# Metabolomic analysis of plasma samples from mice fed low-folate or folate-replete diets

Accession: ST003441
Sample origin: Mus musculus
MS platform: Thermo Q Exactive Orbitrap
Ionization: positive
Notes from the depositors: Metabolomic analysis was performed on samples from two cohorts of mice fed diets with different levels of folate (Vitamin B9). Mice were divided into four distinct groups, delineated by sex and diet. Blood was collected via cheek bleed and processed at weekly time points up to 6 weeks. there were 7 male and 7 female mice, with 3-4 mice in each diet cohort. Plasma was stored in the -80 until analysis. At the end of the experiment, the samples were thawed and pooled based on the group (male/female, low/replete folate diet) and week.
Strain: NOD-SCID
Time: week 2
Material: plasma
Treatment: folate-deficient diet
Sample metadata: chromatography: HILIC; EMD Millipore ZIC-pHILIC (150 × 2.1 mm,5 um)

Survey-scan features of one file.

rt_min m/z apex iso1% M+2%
0.18 73.065 5.5e6 - -
0.24 124.087 2.5e6 - -
0.26 89.060 7.7e6 - -
0.26 85.076 1.9e6 - -
0.42 89.060 7.0e6 - -
0.46 124.087 2.6e6 - -
0.52 85.076 1.8e6 - -
0.54 89.060 8.1e6 - -
0.56 136.105 4.0e6 - -
0.62 73.065 5.2e6 - -
0.72 89.060 7.6e6 - -
0.72 73.065 5.5e6 - -
0.76 124.087 2.6e6 - -
0.82 73.065 5.8e6 - -
0.84 136.105 4.0e6 - -
0.88 146.980 1.4e6 - -
0.94 73.065 5.6e6 - -
0.98 124.087 2.8e6 - -
1.00 73.065 5.3e6 - -
1.02 89.060 7.3e6 - -
1.16 73.065 5.7e6 - -
1.30 89.060 7.7e6 - -
1.30 73.065 5.6e6 - -
1.30 136.105 4.4e6 - -
1.30 114.091 4.3e6 - -
1.30 171.113 3.0e6 - -
1.30 85.076 2.9e6 - -
1.30 130.086 2.2e6 - -
1.36 144.982 3.4e6 - -
1.48 135.102 5.5e7 - -
1.48 73.065 5.7e6 - -
1.48 114.091 3.7e6 - -
1.50 84.284 3.1e6 - -
1.52 885.366 5.5e6 46 17
1.52 902.393 4.7e6 62 17
1.52 627.534 4.2e6 43 14
1.52 86.951 3.4e6 - -
1.52 904.589 3.2e6 51 20
1.52 869.370 1.7e6 54 19
1.52 887.563 1.5e6 53 -
1.54 89.729 2.6e6 - -
1.56 804.552 4.6e6 48 -
1.56 607.458 2.9e6 52 -
1.56 636.478 2.4e6 81 -
1.56 665.499 2.0e6 79 -
1.56 86.950 1.9e6 - -
1.56 578.437 1.9e6 96 -
1.56 89.616 1.8e6 - -
1.56 549.416 1.5e6 64 -
1.58 806.568 1.3e8 53 -
1.58 832.584 1.5e7 54 -
1.58 780.552 1.3e7 - -
1.58 89.618 6.6e6 - -
1.58 830.568 4.5e6 57 -
1.58 89.729 3.3e6 - -
1.58 854.567 1.9e6 61 -
1.58 694.519 1.8e6 65 -
1.58 820.583 1.4e6 - -
1.62 744.553 1.4e6 - -
1.64 782.567 1.6e8 50 -
1.64 808.581 4.8e7 40 -
1.64 756.552 1.2e7 47 -
1.64 86.951 7.7e6 - -
1.64 781.555 6.5e6 - -
1.64 125.000 3.4e6 - -
1.64 792.588 1.8e6 58 -
1.64 89.842 1.5e6 - -
1.66 758.567 2.9e8 47 -
1.66 784.582 9.8e7 46 -
1.66 834.599 3.8e7 51 23
1.66 84.285 1.4e7 - -
1.66 84.396 6.7e6 - -
1.66 772.583 4.5e6 38 20
1.66 87.063 4.0e6 - -
1.66 84.508 3.9e6 - -
1.66 87.175 3.8e6 - -
1.66 90.066 3.5e6 - -
1.66 87.287 2.0e6 - -
1.66 796.582 1.7e6 - -
1.66 92.732 1.7e6 - -
1.68 84.283 3.9e6 - -
1.68 84.620 2.2e6 - -
1.68 768.587 1.9e6 - -
1.69 786.598 1.4e8 48 18
1.69 760.581 1.2e8 40 10
1.69 810.599 7.6e7 48 -
1.69 87.399 6.0e6 - -
1.69 732.553 5.5e6 43 -
1.69 703.573 5.1e6 45 13
1.69 701.558 2.8e6 59 -
1.69 794.603 1.9e6 - -
1.69 310.310 1.8e6 24 -
1.69 90.177 1.7e6 - -
1.69 84.395 1.7e6 - -
1.69 87.398 1.4e6 - -
1.71 393.286 4.9e7 22 3
1.71 282.279 4.2e7 18 2
1.71 376.259 3.5e7 22 3
1.71 280.263 1.5e7 22 -
1.71 87.511 3.1e6 - -
1.71 734.568 3.0e6 48 -
1.71 263.237 2.3e6 - -
1.71 279.232 1.5e6 - -
1.71 746.568 1.3e6 - -
1.73 125.000 4.5e6 - -
1.73 256.263 1.6e6 - -
1.73 838.626 1.4e6 61 -
1.75 572.371 1.4e6 - -
1.77 789.616 8.4e6 24 -
1.77 239.164 2.2e6 - -
1.77 219.195 1.3e6 - -
1.79 184.073 2.6e7 - -
1.79 570.354 4.4e6 36 -
1.81 280.136 4.8e6 17 -
1.81 548.372 4.1e6 - -
1.81 585.270 3.2e6 39 16
1.81 552.403 3.1e6 30 -
1.81 538.387 2.2e6 37 -
1.81 800.614 1.9e6 39 -
1.83 524.371 1.7e8 30 5
1.83 522.356 1.6e8 28 -
1.83 544.340 9.6e7 30 -
1.83 568.339 5.5e7 32 -
1.83 546.356 3.3e7 31 -
1.83 542.324 5.6e6 40 -
1.83 125.000 4.0e6 - -
1.83 550.387 4.0e6 28 -
1.83 510.355 3.7e6 32 -
1.83 526.292 1.9e6 - -
1.83 520.299 1.9e6 - -
1.85 115.112 2.8e7 8 -
1.85 502.293 2.5e6 34 -
1.85 156.138 2.4e6 - -
1.87 191.164 1.1e8 10 1
1.87 173.154 6.9e6 13 -
1.87 208.191 3.1e6 - -
1.87 228.196 2.9e6 - -
1.87 400.342 1.4e6 - -
1.89 520.340 3.1e8 28 -
1.89 86.951 2.8e6 - -
1.89 496.302 2.5e6 32 -
1.89 100.076 2.0e6 - -
1.89 87.175 1.5e6 - -
1.89 549.375 1.4e6 - -
1.89 185.077 1.4e6 - -
1.89 506.357 1.3e6 - -
1.90 496.309 2.0e6 - -
1.90 296.131 1.7e6 - -
1.94 496.340 4.0e8 26 5
1.94 494.324 1.5e7 26 -
1.94 478.292 2.2e6 - -
1.94 454.293 2.1e6 23 -
1.94 426.357 1.9e6 - -
1.94 520.381 1.8e6 - -
1.94 508.339 1.7e6 27 -
1.94 482.360 1.7e6 - -
1.96 518.323 6.1e6 29 -
1.96 482.324 2.8e6 30 -
1.96 251.185 1.4e6 - -
2.00 468.308 1.8e6 30 -
2.00 991.671 1.6e6 - -
2.00 370.295 1.6e6 - -
2.02 89.060 7.3e6 - -
2.04 149.117 2.4e7 8 -
2.04 131.107 4.0e6 - -
2.04 432.280 1.6e6 21 -
2.08 226.180 4.7e7 14 1
2.08 244.191 1.6e7 13 -
2.08 114.091 1.2e7 16 -
2.08 198.185 3.0e6 - -
2.08 388.254 2.5e6 20 -
2.08 208.170 1.5e6 - -
2.08 135.095 1.4e6 - -
2.10 180.175 3.0e6 14 -
2.10 327.201 1.7e6 - -
2.10 193.143 1.5e6 - -
2.12 152.128 1.3e7 6 -
2.12 312.218 5.8e6 12 -
2.12 344.228 3.9e6 15 -
2.13 135.102 4.6e8 0 1
2.13 89.060 6.6e7 5 -
2.13 73.065 4.0e7 5 -
2.13 136.105 3.4e7 2 -
2.13 117.091 3.0e7 7 -
2.13 114.091 2.8e7 7 -
2.13 130.086 1.6e7 7 -
2.13 311.222 1.5e6 - -
2.15 283.175 6.7e6 14 -
2.15 300.201 6.2e6 15 -
2.15 346.222 5.7e6 17 -
2.15 212.164 5.0e6 - -
2.15 248.128 1.9e6 - -
2.17 248.222 1.4e7 15 -
2.17 188.074 4.8e6 - -
2.17 265.164 1.7e6 - -
2.17 230.175 1.5e6 - -
2.17 380.255 1.3e6 - -
2.19 302.196 3.2e8 16 2
2.19 239.149 4.4e7 10 1
2.19 130.050 7.0e6 5 -
2.19 256.175 5.7e6 - -
2.19 833.424 5.1e6 115 -
2.19 226.144 2.8e6 - -
2.19 102.091 2.6e6 - -
2.19 198.149 2.2e6 - -
2.19 133.086 2.1e6 - -
2.19 222.058 2.0e6 - -
2.21 218.102 1.4e7 10 -
2.21 827.748 1.1e7 125 -
2.21 402.212 2.6e6 24 -
2.21 172.060 2.1e6 - -
2.21 84.508 1.6e6 - -
2.27 195.123 2.2e7 9 -
2.27 184.170 4.7e6 12 -
2.27 124.087 2.9e6 - -
2.29 835.409 1.7e6 - -
2.33 247.166 2.6e6 16 -
2.37 114.091 8.3e6 - -
2.39 246.206 1.3e7 14 -
2.39 73.065 6.0e6 - -
2.43 124.087 3.0e6 - -
2.46 171.113 2.7e6 - -
2.52 125.071 2.9e6 - -
2.52 138.091 1.4e6 9 -
2.60 194.081 5.6e6 12 -
2.60 114.091 4.9e6 - -
2.62 168.123 1.5e6 - -
2.64 151.097 1.3e7 8 -
2.66 135.102 6.9e7 0 -
2.66 89.060 1.1e7 - -
2.68 73.065 6.1e6 - -
2.70 84.284 1.7e6 - -
2.76 158.045 1.5e6 - -
2.82 204.087 3.3e6 - -
2.84 202.180 1.9e8 12 1
2.88 89.060 8.7e6 6 -
2.88 73.065 6.6e6 - -
2.88 114.091 4.4e6 - -
3.02 123.055 6.0e7 7 -
3.04 136.039 2.5e6 - -
3.06 154.050 3.1e6 7 -
3.10 125.071 2.4e6 - -
3.12 247.108 2.9e6 16 -
3.12 190.050 1.5e6 13 -
3.15 153.066 1.2e7 7 1
3.15 246.170 5.0e6 15 -
3.17 125.071 2.6e6 - -
3.21 170.118 1.7e6 12 -
3.27 146.980 1.9e6 - -
3.29 130.086 7.0e6 6 -
3.29 73.065 5.8e6 - -
3.29 144.982 4.2e6 - -
3.29 125.071 2.7e6 - -
3.29 148.097 2.3e6 7 -
3.37 135.102 5.5e7 7 -
3.39 134.081 2.9e6 - -
3.43 124.087 2.1e6 - -
3.47 135.102 5.8e7 7 -
3.47 73.065 5.8e6 - -
3.49 106.086 2.4e6 4 -
3.51 134.081 7.6e6 5 -
3.51 116.071 2.6e6 7 -
3.55 106.086 2.3e6 4 -
3.63 233.158 2.4e6 9 -
3.65 144.982 4.0e6 - -
3.67 124.087 3.0e6 - -
3.69 232.154 2.0e7 - -
3.77 135.102 5.5e7 - -
3.77 114.091 4.0e6 - -
3.77 144.982 3.9e6 - -
3.83 135.102 5.6e7 7 -
3.91 89.060 7.9e6 - -
3.91 73.065 6.0e6 - -
3.91 136.105 3.5e6 - -
3.93 124.087 2.7e6 - -
3.99 114.091 4.1e6 - -
4.03 144.982 3.6e6 - -
4.07 134.060 2.6e6 10 -
4.09 134.060 2.5e6 10 -
4.11 125.071 2.7e6 - -
4.19 135.102 5.7e7 7 -
4.19 114.091 3.8e6 - -
4.19 171.113 2.5e6 - -
4.21 144.982 4.0e6 - -
4.21 146.980 1.7e6 - -
4.23 114.055 3.4e6 9 -
4.25 130.050 2.1e6 - -
4.30 135.102 5.5e7 7 -
4.30 144.982 3.6e6 - -
4.32 130.086 4.4e6 - -
4.34 114.055 4.5e6 - -
4.34 114.091 4.2e6 - -
4.36 139.050 1.0e7 7 -
4.36 124.087 2.7e6 - -
4.38 73.065 5.7e6 - -
4.38 84.044 1.3e6 - -
4.42 136.105 4.0e6 - -
4.48 125.071 3.0e6 - -
4.48 84.044 1.7e6 - -
4.50 114.066 6.3e6 - -
4.56 125.071 2.6e6 - -
4.56 84.044 2.4e6 - -
4.60 130.086 8.1e6 6 -
4.60 159.065 1.7e6 - -
4.62 130.050 1.5e7 6 1
4.62 258.170 1.3e7 13 1
4.64 176.092 8.7e7 9 1
4.64 84.044 2.7e6 - -
4.64 115.070 2.1e6 3 -
4.66 73.065 5.7e6 - -
4.68 114.066 5.1e7 5 -
4.70 117.085 2.8e7 4 -
4.70 218.139 2.0e7 11 1
4.70 120.081 1.7e6 - -
4.70 166.072 1.7e6 7 -
4.70 149.117 1.3e6 - -
4.72 166.086 3.1e6 - -
4.72 115.112 1.4e6 - -
4.74 73.065 5.8e6 - -
4.74 136.105 3.9e6 - -
4.74 114.091 3.5e6 - -
4.74 152.128 1.7e6 - -
4.78 125.071 2.6e6 - -
4.80 220.118 3.8e6 10 -
4.82 226.082 2.9e6 13 -
4.84 121.084 2.6e6 - -
4.86 162.076 3.1e6 7 -
4.88 73.065 5.8e6 - -
4.90 149.023 2.0e6 - -
4.92 146.980 1.8e6 - -
4.94 114.091 3.9e6 - -
4.96 883.442 1.5e6 - -
4.98 229.155 2.8e6 15 -
5.00 118.065 1.8e6 - -
5.00 103.054 1.5e6 - -
5.02 166.086 9.7e7 10 -
5.02 120.081 8.8e7 8 -
5.04 176.113 4.6e7 - -
5.04 129.105 4.5e7 - -
5.04 73.065 5.3e6 - -
5.04 149.060 1.5e6 16 -
5.04 131.049 1.5e6 11 -
5.06 175.110 3.5e6 - -
5.06 128.101 3.3e6 - -
5.06 111.081 1.7e6 - -
5.10 214.091 2.9e6 - -
5.10 833.424 2.5e6 - -
5.12 213.098 5.1e6 11 -
5.17 135.102 5.7e7 - -
5.17 120.102 1.4e6 - -
5.19 834.426 1.8e6 - -
5.21 212.095 6.6e7 - -
5.25 125.071 2.9e6 - -
5.27 89.060 6.6e6 - -
5.29 124.087 2.7e6 - -
5.35 144.982 4.8e6 5 2
5.37 112.051 7.7e6 5 7
5.37 827.748 7.1e6 - -
5.37 833.758 3.6e6 - -
5.37 834.092 2.7e6 - -
5.37 835.074 1.6e6 120 -
5.39 829.084 1.9e6 - -
5.41 125.071 2.7e6 - -
5.43 136.105 3.3e6 - -
5.45 86.096 4.4e6 - -
5.45 124.087 2.5e6 - -
5.55 262.165 1.5e6 - -
5.57 86.096 2.0e7 5 -
5.59 133.105 3.7e6 - -
5.65 124.087 2.6e6 - -
5.69 86.096 3.7e7 6 -
5.70 76.076 1.7e6 - -
5.72 132.102 8.3e7 7 -
5.72 86.096 4.0e7 - -
5.74 92.110 6.7e6 - -
5.74 125.071 2.0e6 - -
5.78 871.445 1.7e6 142 -
5.80 124.087 2.3e6 - -
5.86 86.096 2.1e7 - -
5.86 76.076 6.9e6 4 -
5.92 135.102 4.8e7 - -
5.92 204.115 1.8e6 7 -
5.94 137.046 4.0e6 - -
5.94 118.086 3.2e6 - -
5.95 85.028 1.9e6 6 -
5.97 204.123 2.6e8 10 1
5.97 73.065 5.3e6 - -
5.97 144.982 5.1e6 - -
5.97 202.119 2.8e6 10 66
5.97 829.084 2.0e6 - -
5.99 125.071 2.4e6 - -
5.99 145.050 1.5e6 - -
6.01 135.102 5.7e7 - -
6.01 162.076 1.0e7 6 -
6.01 89.060 7.3e6 - -
6.01 73.065 5.5e6 - -
6.01 124.087 3.6e6 - -
6.01 85.028 1.8e6 - -
6.03 119.090 3.8e6 - -
6.03 130.050 2.2e6 - -
